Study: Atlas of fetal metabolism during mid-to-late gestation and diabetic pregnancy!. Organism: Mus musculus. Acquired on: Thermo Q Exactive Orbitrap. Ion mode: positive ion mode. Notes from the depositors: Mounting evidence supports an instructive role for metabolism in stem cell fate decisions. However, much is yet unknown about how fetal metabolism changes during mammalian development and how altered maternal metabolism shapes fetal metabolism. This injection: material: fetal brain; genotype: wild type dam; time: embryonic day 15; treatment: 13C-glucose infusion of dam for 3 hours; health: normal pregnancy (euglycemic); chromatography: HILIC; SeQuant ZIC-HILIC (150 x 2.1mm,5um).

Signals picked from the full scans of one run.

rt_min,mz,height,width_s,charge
14.31,153.0502,4.6e3,67,-
14.31,213.0642,4.5e3,35,-
14.36,212.1253,5.1e4,25,-
14.36,171.0878,6.5e3,244,-
14.36,245.1486,4.2e3,35,-
14.42,277.0937,9.1e3,223,-
14.42,354.2833,5.6e3,63,-
14.42,214.1793,4.9e3,234,-
14.42,175.1074,4.6e3,42,-
14.42,199.0139,4.1e3,25,-
14.42,174.0755,3.9e3,39,-
14.48,104.0822,6.5e3,279,-
14.48,118.0818,5.3e3,102,-
14.48,150.0262,4.2e3,24,-
14.54,212.1292,5.4e4,35,-
14.54,212.0688,8.5e3,42,-
14.54,252.0477,5.4e3,161,-
14.54,340.0397,4.7e3,28,-
14.60,209.0683,3.0e4,258,-
14.60,178.9024,4.4e3,63,-
14.60,236.1118,4.2e3,35,-
14.65,142.0514,5.0e3,105,-
14.65,156.1379,4.4e3,25,-
14.65,230.1740,4.4e3,46,-
14.65,185.0764,4.4e3,46,-
14.65,314.1779,4.3e3,35,-
14.72,300.2008,4.7e3,49,-
14.77,193.0942,5.3e4,275,-
14.77,212.1143,1.8e4,60,-
14.77,212.1360,1.8e4,31,-
14.77,212.0672,1.2e4,137,-
14.77,417.8637,1.0e4,25,-
14.77,497.8859,8.9e3,18,-
14.77,118.0513,7.3e3,299,-
14.77,439.8456,6.5e3,21,-
14.77,232.1171,4.7e3,60,-
14.77,121.9729,4.6e3,70,-
14.83,212.0904,1.3e5,49,-
14.83,141.0504,4.3e4,333,-
14.83,434.8904,2.3e4,25,-
14.83,709.7883,7.9e3,39,-
14.83,128.0816,4.6e3,21,-
14.89,212.0504,1.1e4,35,-
14.89,621.4418,6.7e3,39,-
14.89,156.9901,5.1e3,35,-
14.89,279.0921,4.6e3,42,-
14.89,220.1769,4.3e3,74,-
14.95,212.1259,4.9e4,18,-
14.95,212.0583,4.4e4,31,-
14.95,212.1784,3.5e4,25,-
14.95,454.8676,7.3e3,248,-
14.95,621.5675,5.3e3,17,-
14.95,243.0733,4.6e3,31,-
14.95,103.1231,4.3e3,84,-
14.95,118.0904,4.2e3,28,-
15.01,212.0805,2.1e4,46,-
15.01,143.0480,6.3e3,295,-
15.01,445.0534,3.7e3,28,-
15.06,290.0334,1.2e4,295,-
15.06,709.9322,8.8e3,134,-
15.06,545.9967,8.5e3,209,-
15.06,161.0916,4.4e3,25,-
15.12,203.0521,6.3e3,244,-
15.24,212.1751,5.0e4,35,-
15.24,239.9632,7.9e3,289,-
15.24,137.9799,5.8e3,143,-
15.24,251.0535,5.6e3,147,-
15.24,171.1200,4.7e3,123,-
15.24,144.1379,4.3e3,39,-
15.24,421.3199,3.8e3,56,-
15.24,169.0466,3.7e3,18,-
15.24,215.1567,3.6e3,32,-
15.30,432.8854,8.9e3,240,-
15.30,340.0274,5.5e3,219,-
15.30,136.9458,5.5e3,227,-
15.30,384.2194,5.4e3,113,-
15.30,195.9736,4.7e3,77,-
15.30,120.1018,4.0e3,35,-
15.36,212.0731,1.8e4,59,-
15.36,212.1196,1.2e4,17,-
15.36,204.0860,4.1e3,14,-
15.41,134.0444,5.7e3,161,-
15.41,187.9443,5.0e3,112,-
15.41,334.9596,4.7e3,63,-
15.41,156.1379,4.3e3,32,-
15.41,84.0447,4.0e3,24,-
15.41,175.1072,4.0e3,24,-
15.41,164.0078,3.7e3,21,-
15.48,212.1282,5.7e4,49,-
15.48,347.9800,5.2e3,139,-
15.48,253.1464,5.1e3,191,-
15.48,245.1486,4.9e3,49,-
15.48,155.0697,4.7e3,24,-
15.48,239.1481,4.6e3,91,-
15.53,183.0973,4.5e3,160,-
15.53,206.1385,4.4e3,63,-
15.53,288.2520,4.0e3,24,-
15.53,268.1894,3.9e3,28,-
15.59,100.0394,4.6e3,88,-
15.65,188.9571,4.7e3,94,-
15.65,135.0801,3.9e3,21,-
15.71,197.0082,1.1e4,271,-
15.71,447.3448,5.7e3,181,-
15.71,202.9171,5.1e3,59,-
15.71,118.0906,4.5e3,56,-
15.71,112.0757,4.2e3,56,-
15.71,198.0068,3.7e3,18,-
15.77,257.9664,8.1e3,241,-
15.77,179.0099,5.2e3,209,-
15.82,370.9804,1.6e4,230,-
15.82,275.9770,7.5e3,178,-
15.82,355.9438,5.1e3,171,-
15.82,198.0160,4.9e3,49,-
15.82,220.1769,4.7e3,56,-
15.82,282.9718,4.4e3,35,-
15.82,91.0541,4.2e3,18,-
15.89,194.0976,4.8e3,85,-
15.89,216.1588,4.3e3,111,-
15.89,240.9972,3.9e3,56,-
15.95,453.9009,8.7e3,178,-
15.95,200.2004,5.5e3,107,-
15.95,347.9644,4.4e3,21,-
15.95,178.9024,4.4e3,52,-
16.00,335.1562,5.7e3,278,-
16.00,226.1790,5.2e3,168,-
16.00,185.1531,4.3e3,69,-
16.00,390.8755,3.9e3,49,-
16.06,437.9231,8.5e3,177,-
16.06,710.0757,6.6e3,38,-
16.06,300.1932,6.5e3,198,-
16.06,171.1718,5.1e3,31,-
16.06,199.0138,4.4e3,52,-
16.06,204.1589,3.9e3,31,-
16.12,212.0806,2.1e4,183,-
16.12,90.1109,1.3e4,299,-
16.12,280.9826,9.7e3,271,-
16.12,541.0410,5.2e3,72,-
16.12,172.1690,5.1e3,38,-
16.12,279.0921,4.3e3,42,-
16.12,190.9567,4.2e3,125,-
16.12,174.0756,3.9e3,48,-
16.18,212.0598,6.1e4,101,1
16.18,212.1257,5.7e4,28,-
16.18,375.9356,2.3e4,258,-
16.18,289.9328,5.1e3,93,-
16.18,352.9196,5.0e3,69,-
16.23,291.0674,1.6e4,274,-
16.23,199.9793,7.1e3,177,-
16.23,352.9359,5.4e3,171,-
16.23,415.9143,4.4e3,34,-
16.23,306.9271,4.3e3,38,-
16.23,268.1028,4.1e3,24,-
16.23,138.0658,3.9e3,31,-
16.29,193.0013,4.0e3,31,-
16.35,212.1291,6.5e4,17,-
16.35,212.0633,3.9e4,24,-
16.35,212.0567,2.1e4,21,-
16.35,212.0521,1.7e4,150,-
16.35,373.9435,1.5e4,192,-
16.35,212.1385,1.2e4,107,-
16.35,450.0085,6.7e3,167,-
16.35,304.9355,6.2e3,185,-
16.35,134.0444,5.0e3,117,-
16.35,110.0713,4.1e3,24,-
16.41,403.9361,9.0e3,192,-
16.41,352.9699,6.8e3,189,-
16.41,331.9428,6.2e3,185,-
16.41,325.9592,5.3e3,171,-
16.41,123.0069,5.3e3,245,-
16.41,128.0816,4.7e3,83,-
16.41,375.9238,4.6e3,21,-
16.41,103.0867,4.4e3,121,-
16.46,251.9771,2.4e4,206,-
16.46,452.8790,1.2e4,205,-
16.46,212.1199,9.9e3,104,-
16.46,311.9436,9.0e3,199,-
16.46,316.9898,5.2e3,170,-
16.46,226.1791,4.7e3,69,-
16.46,288.1946,4.5e3,34,-
16.46,143.0699,4.4e3,24,-
16.46,140.9586,4.1e3,17,-
16.46,91.0542,4.1e3,28,-
16.52,346.9804,3.1e4,206,-
16.52,378.8990,1.9e4,210,-
16.58,212.0144,3.8e4,31,-
16.58,256.9823,9.5e3,275,-
16.58,312.9989,4.5e3,31,-
16.58,220.1321,4.1e3,38,-
16.63,155.9896,6.0e3,135,-
16.63,161.0915,5.2e3,48,-
16.69,212.0124,5.5e4,90,-
16.69,351.9358,3.8e4,216,-
16.69,297.9589,3.4e4,279,-
16.69,212.0746,1.9e4,35,-
16.69,212.1169,1.3e4,66,-
16.69,221.0162,1.2e4,367,-
16.69,202.0679,1.1e4,282,-
16.69,419.9132,7.5e3,157,-
16.69,118.0521,7.0e3,135,-
16.69,136.0753,5.6e3,279,-
